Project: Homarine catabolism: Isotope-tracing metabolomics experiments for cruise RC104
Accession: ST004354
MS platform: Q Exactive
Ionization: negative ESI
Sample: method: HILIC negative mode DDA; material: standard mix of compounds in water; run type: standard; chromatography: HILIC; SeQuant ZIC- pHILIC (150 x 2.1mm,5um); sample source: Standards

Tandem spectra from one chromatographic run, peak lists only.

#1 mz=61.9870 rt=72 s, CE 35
m/z, intensity
61.987, 1.00
61.995, 0.22

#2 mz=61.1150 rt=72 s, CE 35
m/z, intensity
60.992, 1.00

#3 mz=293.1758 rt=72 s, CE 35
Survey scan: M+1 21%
m/z, intensity
61.987, 0.08
71.013, 0.07
79.956, 0.04
96.959, 0.16
146.965, 0.03
192.115, 0.05
193.159, 0.03
218.094, 0.02
219.229, 0.06
220.146, 0.43
221.154, 1.00
236.105, 0.78
293.178, 0.47

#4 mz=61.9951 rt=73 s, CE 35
m/z, intensity
61.987, 1.00
61.995, 0.19

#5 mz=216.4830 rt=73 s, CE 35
m/z, intensity
65.957, 0.46
66.965, 0.51
142.082, 0.31
144.008, 1.00
148.112, 0.54
150.119, 0.37
157.169, 0.31

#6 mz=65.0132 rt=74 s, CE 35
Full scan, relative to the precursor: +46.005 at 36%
m/z, intensity
64.006, 0.02
64.969, 0.01
65.013, 1.00

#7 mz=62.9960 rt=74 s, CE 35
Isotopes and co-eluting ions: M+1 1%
m/z, intensity
62.996, 1.00

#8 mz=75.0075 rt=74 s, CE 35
m/z, intensity
59.966, 0.23
63.253, 0.03
72.992, 0.04
75.008, 1.00

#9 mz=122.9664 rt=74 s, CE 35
m/z, intensity
52.038, 0.09
56.995, 0.44
58.029, 0.11
59.984, 0.22
64.018, 0.12
65.013, 0.11
68.980, 0.08
81.045, 1.00
82.029, 0.25
96.044, 0.10

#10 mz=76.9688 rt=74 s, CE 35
m/z, intensity
59.966, 0.03
59.984, 0.10
76.969, 1.00

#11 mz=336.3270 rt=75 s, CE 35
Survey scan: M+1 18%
m/z, intensity
58.029, 0.03
88.918, 0.01
107.124, 0.02
121.970, 0.02
141.814, 0.02
219.896, 0.02
219.909, 0.05
322.059, 0.02
324.053, 0.02
336.327, 1.00

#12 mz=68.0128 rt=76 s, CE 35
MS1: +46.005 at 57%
m/z, intensity
50.002, 0.31
65.997, 0.02
68.013, 1.00

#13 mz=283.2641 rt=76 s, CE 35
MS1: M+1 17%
m/z, intensity
283.264, 1.00

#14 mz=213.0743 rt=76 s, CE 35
m/z, intensity
63.961, 0.10
64.969, 0.21
65.968, 0.01
66.965, 0.01
92.049, 0.03
93.053, 0.04
136.043, 0.03
137.046, 0.02
141.001, 0.04
142.004, 0.05
146.097, 0.01
147.100, 0.08
148.112, 0.01
149.116, 0.11
156.012, 0.01
157.015, 0.02
213.078, 1.00

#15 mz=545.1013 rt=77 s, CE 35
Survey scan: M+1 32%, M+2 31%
m/z, intensity
101.023, 0.03
149.027, 1.00
219.938, 0.03
281.052, 0.07

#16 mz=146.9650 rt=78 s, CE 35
m/z, intensity
61.987, 1.00
105.045, 0.03
119.024, 0.02
120.056, 0.03

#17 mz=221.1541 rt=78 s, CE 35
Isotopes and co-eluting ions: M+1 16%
m/z, intensity
50.055, 0.01
56.995, 0.01
72.968, 0.01
112.047, 0.01
123.901, 0.01
127.075, 0.01
164.084, 0.01
203.242, 0.01
205.122, 0.01
206.126, 0.01
207.138, 0.01
219.030, 0.02
219.043, 0.01
221.154, 1.00

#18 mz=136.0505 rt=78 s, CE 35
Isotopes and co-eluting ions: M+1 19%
m/z, intensity
63.961, 0.48
65.013, 0.48
65.997, 0.38
67.029, 0.49
70.028, 0.32
76.936, 0.30
82.031, 0.36
94.869, 0.33
116.953, 0.34
136.051, 1.00

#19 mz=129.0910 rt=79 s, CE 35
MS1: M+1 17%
m/z, intensity
50.779, 0.12
51.681, 0.11
65.013, 0.13
68.216, 0.14
69.241, 0.15
71.871, 0.13
73.581, 0.12
73.584, 0.11
76.679, 0.12
106.558, 0.13
129.091, 1.00

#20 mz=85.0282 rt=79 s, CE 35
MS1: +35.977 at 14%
m/z, intensity
68.955, 0.06
85.028, 1.00

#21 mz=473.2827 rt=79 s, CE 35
m/z, intensity
82.989, 0.01
89.967, 0.01
205.159, 0.08
214.987, 0.03
215.000, 0.04
267.116, 0.01
359.152, 0.01
389.745, 0.01
391.382, 0.01
457.252, 0.03
460.285, 0.01
473.283, 1.00

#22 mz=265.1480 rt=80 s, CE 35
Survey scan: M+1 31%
m/z, intensity
78.958, 0.27
96.959, 0.74
181.063, 0.12
218.898, 0.04
265.147, 1.00

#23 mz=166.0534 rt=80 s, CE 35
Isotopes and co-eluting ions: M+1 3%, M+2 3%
m/z, intensity
79.956, 0.47
80.964, 0.04
166.054, 1.00

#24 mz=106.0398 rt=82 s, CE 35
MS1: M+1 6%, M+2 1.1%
m/z, intensity
64.018, 0.11
65.013, 0.15
79.029, 0.01
106.040, 1.00

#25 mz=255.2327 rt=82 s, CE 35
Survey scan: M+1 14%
m/z, intensity
255.233, 1.00

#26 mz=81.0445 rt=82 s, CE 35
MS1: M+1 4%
m/z, intensity
64.018, 0.05
65.013, 0.19
81.045, 1.00

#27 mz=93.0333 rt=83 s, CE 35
m/z, intensity
52.000, 0.01
54.075, 0.01
65.013, 0.04
65.038, 0.02
65.997, 0.02
66.017, 0.01
73.010, 0.04
74.990, 0.01
76.986, 0.01
93.033, 1.00

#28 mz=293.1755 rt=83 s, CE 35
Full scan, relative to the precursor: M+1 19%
m/z, intensity
61.987, 0.04
71.013, 0.07
79.956, 0.03
96.959, 0.10
146.965, 0.03
192.115, 0.06
193.159, 0.03
220.103, 0.04
220.147, 0.46
221.154, 1.00
236.105, 0.78
293.178, 0.30

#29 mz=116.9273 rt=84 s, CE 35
m/z, intensity
56.969, 0.01
73.028, 0.03
90.009, 0.03
99.925, 0.18
103.934, 0.01
116.927, 1.00

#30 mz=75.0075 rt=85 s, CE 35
m/z, intensity
50.362, 0.03
59.966, 0.17
59.968, 0.03
62.777, 0.03
62.830, 0.03
64.008, 0.03
64.581, 0.04
66.530, 0.03
75.008, 1.00

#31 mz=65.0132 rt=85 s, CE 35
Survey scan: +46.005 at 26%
m/z, intensity
64.005, 0.02
64.969, 0.01
65.013, 1.00

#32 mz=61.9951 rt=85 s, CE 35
m/z, intensity
61.987, 1.00
61.995, 0.18

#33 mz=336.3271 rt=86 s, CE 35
m/z, intensity
58.029, 0.04
153.089, 0.02
204.896, 0.02
218.797, 0.07
224.934, 0.02
262.075, 0.02
300.286, 0.02
306.190, 0.02
336.327, 1.00

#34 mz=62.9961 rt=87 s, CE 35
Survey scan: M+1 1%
m/z, intensity
60.992, 0.01
62.996, 1.00

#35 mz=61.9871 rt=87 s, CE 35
m/z, intensity
61.987, 1.00
61.995, 0.24

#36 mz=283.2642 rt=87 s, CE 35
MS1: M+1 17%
m/z, intensity
283.264, 1.00

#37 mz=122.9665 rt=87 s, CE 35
m/z, intensity
56.995, 0.65
58.029, 0.28
59.984, 0.28
65.013, 0.17
77.876, 0.09
81.045, 1.00
82.029, 0.36
100.889, 0.10
115.080, 0.10

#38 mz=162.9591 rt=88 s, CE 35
m/z, intensity
56.995, 1.00
61.987, 0.05
65.013, 0.02
66.009, 0.03
82.040, 0.05
118.991, 0.02
120.056, 0.02
121.051, 0.23
122.966, 0.46
136.051, 0.04
140.977, 0.26
162.959, 0.11

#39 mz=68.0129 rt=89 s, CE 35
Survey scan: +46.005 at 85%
m/z, intensity
50.002, 0.43
50.588, 0.01
52.205, 0.01
62.194, 0.01
65.028, 0.01
65.997, 0.02
68.013, 1.00

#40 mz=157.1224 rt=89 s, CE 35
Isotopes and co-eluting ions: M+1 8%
m/z, intensity
65.013, 0.02
66.009, 0.01
74.993, 0.01
78.972, 0.02
79.980, 0.02
89.013, 0.01
90.970, 0.06
92.049, 0.08
93.053, 0.19
115.029, 0.01
130.040, 0.05
157.123, 1.00

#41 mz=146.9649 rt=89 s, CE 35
m/z, intensity
61.987, 1.00
105.045, 0.02
119.024, 0.03

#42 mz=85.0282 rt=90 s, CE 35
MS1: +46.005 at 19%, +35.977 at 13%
m/z, intensity
63.968, 0.04
68.902, 0.04
76.912, 0.05
85.028, 1.00

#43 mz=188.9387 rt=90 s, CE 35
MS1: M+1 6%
m/z, intensity
56.995, 0.88
59.984, 0.15
65.013, 0.06
67.029, 0.02
81.045, 0.02
82.040, 0.05
91.029, 0.02
98.030, 0.02
105.045, 0.03
106.040, 0.10
120.055, 0.02
130.040, 0.02
135.167, 0.02
147.067, 0.08
148.051, 0.03
162.067, 0.05
162.959, 0.03
188.939, 1.00

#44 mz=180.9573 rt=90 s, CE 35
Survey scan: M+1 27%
m/z, intensity
61.987, 0.04
74.993, 1.00
78.958, 0.09
78.988, 0.03
140.965, 0.52
158.975, 0.14
159.944, 0.03
168.111, 0.03
180.957, 0.04

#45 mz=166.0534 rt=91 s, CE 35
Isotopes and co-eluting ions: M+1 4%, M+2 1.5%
m/z, intensity
79.956, 0.47
80.964, 0.04
166.054, 1.00

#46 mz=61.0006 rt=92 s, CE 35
m/z, intensity
60.992, 1.00

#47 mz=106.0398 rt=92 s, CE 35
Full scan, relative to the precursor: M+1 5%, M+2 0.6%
m/z, intensity
64.018, 0.11
65.013, 0.14
79.029, 0.01
106.040, 1.00

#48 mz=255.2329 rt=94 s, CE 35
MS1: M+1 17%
m/z, intensity
255.233, 1.00

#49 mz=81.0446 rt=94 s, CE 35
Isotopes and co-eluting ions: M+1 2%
m/z, intensity
64.018, 0.05
65.013, 0.18
81.045, 1.00

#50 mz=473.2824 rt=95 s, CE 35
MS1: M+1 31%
m/z, intensity
96.079, 0.01
171.994, 0.01
205.159, 0.08
226.092, 0.01
227.050, 0.01
235.107, 0.01
254.847, 0.01
262.966, 0.01
457.252, 0.04
473.283, 1.00

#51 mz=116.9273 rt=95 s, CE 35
m/z, intensity
60.992, 0.01
73.028, 0.04
73.995, 0.01
81.049, 0.01
90.009, 0.02
99.008, 0.01
99.925, 0.20
116.927, 1.00

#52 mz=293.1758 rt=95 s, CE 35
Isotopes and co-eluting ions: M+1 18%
m/z, intensity
61.987, 0.02
71.013, 0.06
79.956, 0.02
96.959, 0.04
101.023, 0.02
146.965, 0.02
192.115, 0.05
193.159, 0.05
220.146, 0.44
221.154, 1.00
236.105, 0.76
236.126, 0.02
293.178, 0.33

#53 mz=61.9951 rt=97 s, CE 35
m/z, intensity
61.987, 1.00
61.995, 0.26

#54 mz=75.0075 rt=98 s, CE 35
m/z, intensity
51.885, 0.03
59.966, 0.23
62.864, 0.03
75.008, 1.00

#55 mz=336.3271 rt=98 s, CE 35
m/z, intensity
58.029, 0.05
60.924, 0.01
61.987, 0.01
129.039, 0.02
172.875, 0.01
226.804, 0.02
315.366, 0.02
336.328, 1.00

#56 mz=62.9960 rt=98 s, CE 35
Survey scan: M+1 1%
m/z, intensity
60.992, 0.01
62.996, 1.00

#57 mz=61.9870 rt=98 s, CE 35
m/z, intensity
61.987, 1.00
61.995, 0.25

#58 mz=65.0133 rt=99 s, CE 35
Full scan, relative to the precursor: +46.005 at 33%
m/z, intensity
64.005, 0.02
64.969, 0.01
65.013, 1.00

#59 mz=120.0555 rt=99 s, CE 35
m/z, intensity
65.013, 0.03
76.927, 0.03
79.029, 0.05
91.899, 0.03
92.119, 0.03
93.033, 0.05
94.122, 0.03
120.056, 1.00

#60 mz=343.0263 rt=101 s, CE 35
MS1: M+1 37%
m/z, intensity
58.995, 0.31
72.992, 0.70
99.007, 0.50
116.980, 0.24
142.978, 0.85
149.027, 0.44
168.993, 0.36
208.987, 0.20
211.002, 0.24
219.013, 0.49
220.933, 0.58
229.012, 0.22
240.994, 0.28
254.992, 0.27
259.005, 1.00
273.002, 0.68
302.995, 0.24
303.034, 0.23

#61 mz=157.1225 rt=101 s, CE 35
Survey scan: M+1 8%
m/z, intensity
65.013, 0.02
66.009, 0.01
74.993, 0.02
78.972, 0.02
79.980, 0.03
80.968, 0.01
89.013, 0.01
90.970, 0.08
91.029, 0.01
92.049, 0.12
93.053, 0.26
95.049, 0.01
115.029, 0.02
125.060, 0.01
130.040, 0.07
134.972, 0.01
142.063, 0.02
157.123, 1.00

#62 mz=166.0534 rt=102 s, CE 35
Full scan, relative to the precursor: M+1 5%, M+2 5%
m/z, intensity
79.956, 0.47
80.964, 0.03
166.054, 1.00

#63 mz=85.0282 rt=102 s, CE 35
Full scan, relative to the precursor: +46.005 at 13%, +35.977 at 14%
m/z, intensity
57.033, 0.07
62.066, 0.04
85.028, 1.00

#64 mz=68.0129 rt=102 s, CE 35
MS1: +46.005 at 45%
m/z, intensity
50.002, 0.32
59.631, 0.01
64.709, 0.01
65.997, 0.04
68.013, 1.00

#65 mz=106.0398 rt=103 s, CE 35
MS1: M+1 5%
m/z, intensity
64.018, 0.10
65.013, 0.14
71.026, 0.01
79.029, 0.01
81.065, 0.01
97.100, 0.01
106.040, 1.00

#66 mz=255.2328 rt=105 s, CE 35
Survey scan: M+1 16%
m/z, intensity
255.233, 1.00

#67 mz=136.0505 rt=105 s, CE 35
m/z, intensity
63.961, 0.37
67.029, 0.29
96.032, 0.39
118.040, 0.53
136.051, 1.00

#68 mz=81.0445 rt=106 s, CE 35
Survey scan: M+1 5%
m/z, intensity
64.018, 0.04
65.013, 0.19
81.045, 1.00

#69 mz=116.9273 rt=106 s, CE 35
m/z, intensity
57.033, 0.01
60.992, 0.01
71.049, 0.01
73.028, 0.04
85.028, 0.01
90.009, 0.01
99.925, 0.19
116.927, 1.00

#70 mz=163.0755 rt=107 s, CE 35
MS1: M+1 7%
m/z, intensity
56.995, 0.37
59.012, 0.01
61.987, 0.01
65.013, 0.01
66.009, 0.01
82.040, 0.02
91.054, 0.01
117.070, 0.03
120.044, 0.01
121.051, 0.08
122.966, 0.15
133.065, 0.01
136.051, 0.03
140.977, 0.10
163.076, 1.00

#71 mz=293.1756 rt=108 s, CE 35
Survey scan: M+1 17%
m/z, intensity
61.987, 0.02
71.013, 0.07
79.956, 0.03
96.959, 0.03
192.115, 0.06
193.160, 0.03
220.147, 0.39
221.154, 1.00
236.105, 0.81
293.177, 0.27

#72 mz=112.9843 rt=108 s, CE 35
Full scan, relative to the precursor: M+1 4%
m/z, intensity
68.995, 1.00
112.984, 0.05

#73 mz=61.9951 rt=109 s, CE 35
m/z, intensity
61.987, 1.00
61.995, 0.28

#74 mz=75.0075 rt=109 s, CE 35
m/z, intensity
59.966, 0.23
65.137, 0.04
68.848, 0.03
69.264, 0.04
75.008, 1.00
